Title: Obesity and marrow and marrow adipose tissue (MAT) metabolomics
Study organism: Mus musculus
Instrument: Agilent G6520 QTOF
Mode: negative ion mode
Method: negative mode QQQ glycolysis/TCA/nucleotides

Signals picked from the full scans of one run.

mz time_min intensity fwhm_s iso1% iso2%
602.907 5.44 9.7e2 16 - -
264.111 5.44 8.9e2 17 - -
227.066 5.44 8.9e2 6 - -
325.018 5.44 8.6e2 6 - -
606.903 5.44 8.2e2 20 - -
662.862 5.44 8.1e2 25 - -
249.034 5.46 2.5e3 26 - -
378.894 5.46 2.5e3 41 - -
238.025 5.46 2.0e3 36 - -
664.860 5.46 8.0e2 24 - -
434.856 5.49 1.7e3 96 - -
380.891 5.49 1.5e3 15 - -
221.013 5.49 1.3e3 17 - -
604.903 5.49 1.2e3 18 - -
436.853 5.51 2.4e3 96 - -
331.126 5.51 1.4e3 20 - -
189.037 5.51 1.1e3 14 - -
184.097 5.51 9.7e2 40 - -
241.218 5.51 8.0e2 32 - -
115.034 5.52 1.0e3 7 - -
556.764 5.54 1.1e3 17 - -
498.806 5.54 1.0e3 14 - -
134.897 5.54 9.0e2 22 - -
216.063 5.56 1.7e3 11 - -
189.040 5.56 1.4e3 14 - -
201.056 5.57 2.1e3 23 - -
201.059 5.59 2.2e3 13 - -
269.979 5.59 9.8e2 19 - -
672.689 5.59 8.1e2 7 - -
288.986 5.61 1.5e3 24 - -
200.060 5.61 8.6e2 27 - -
261.056 5.62 8.9e2 10 - -
208.937 5.64 1.5e3 4 - -
906.514 5.64 9.3e2 10 - -
449.313 5.64 8.6e2 7 - -
188.045 5.66 2.6e3 25 - -
496.810 5.66 1.7e3 54 - -
400.877 5.66 8.5e2 46 - -
193.002 5.67 8.0e2 19 - -
516.793 5.69 1.1e3 66 - -
518.791 5.69 8.8e2 52 - -
355.843 5.72 8.5e2 29 - -
730.639 5.74 8.2e2 21 - -
130.085 5.76 1.4e3 31 - -
303.235 5.76 1.2e3 9 - -
200.889 5.76 1.0e3 39 - -
883.435 5.79 8.3e2 8 - -
258.848 5.81 1.6e3 64 - -
171.027 5.82 1.7e3 65 - -
1086.235 5.84 1.1e3 8 - -
868.539 5.84 8.4e2 42 - -
907.436 5.84 8.0e2 10 - -
119.041 5.86 1.7e3 50 - -
648.555 5.87 1.1e3 10 - -
498.806 5.87 8.7e2 15 - -
821.495 5.91 8.3e2 9 - -
256.851 5.92 1.8e3 65 - -
556.599 5.92 1.2e3 6 - -
258.922 5.92 9.1e2 25 - -
320.941 5.94 1.1e3 11 - -
823.493 5.94 9.8e2 18 - -
222.937 5.94 8.2e2 56 - -
666.555 5.96 1.2e3 66 - -
726.652 5.96 8.9e2 12 - -
834.420 5.96 8.1e2 15 - -
161.048 5.96 8.0e2 6 - -
846.557 5.96 7.9e2 32 - -
198.892 5.97 1.3e3 53 - -
1029.268 5.97 9.9e2 11 - -
130.052 5.97 8.7e2 19 - -
532.674 5.97 8.4e2 53 - -
1024.276 5.99 9.4e2 9 - -
1114.251 5.99 9.0e2 13 - -
877.491 6.01 9.5e2 7 - -
1057.275 6.02 1.1e3 8 - -
246.981 6.02 8.7e2 29 - -
208.941 6.02 8.3e2 6 - -
262.976 6.02 8.3e2 14 - -
1174.192 6.02 7.9e2 13 - -
540.636 6.04 1.3e3 33 - -
1116.204 6.04 1.1e3 13 - -
464.301 6.04 8.8e2 19 - -
591.671 6.04 8.2e2 37 - -
540.633 6.05 1.8e3 50 - -
158.063 6.05 1.0e3 30 - -
885.461 6.05 1.0e3 26 - -
115.034 6.05 8.8e2 21 - -
472.722 6.05 8.0e2 19 - -
490.683 6.07 1.9e3 58 - -
176.012 6.07 1.6e3 72 - -
590.625 6.07 1.5e3 20 - -
486.666 6.07 1.5e3 72 - -
916.345 6.07 1.1e3 20 - -
303.234 6.07 1.1e3 33 - -
193.006 6.07 1.1e3 27 - -
530.677 6.07 9.7e2 29 - -
1142.224 6.07 9.3e2 8 - -
494.677 6.07 8.6e2 66 - -
59.014 6.09 2.2e3 71 - -
851.392 6.09 1.6e3 13 - -
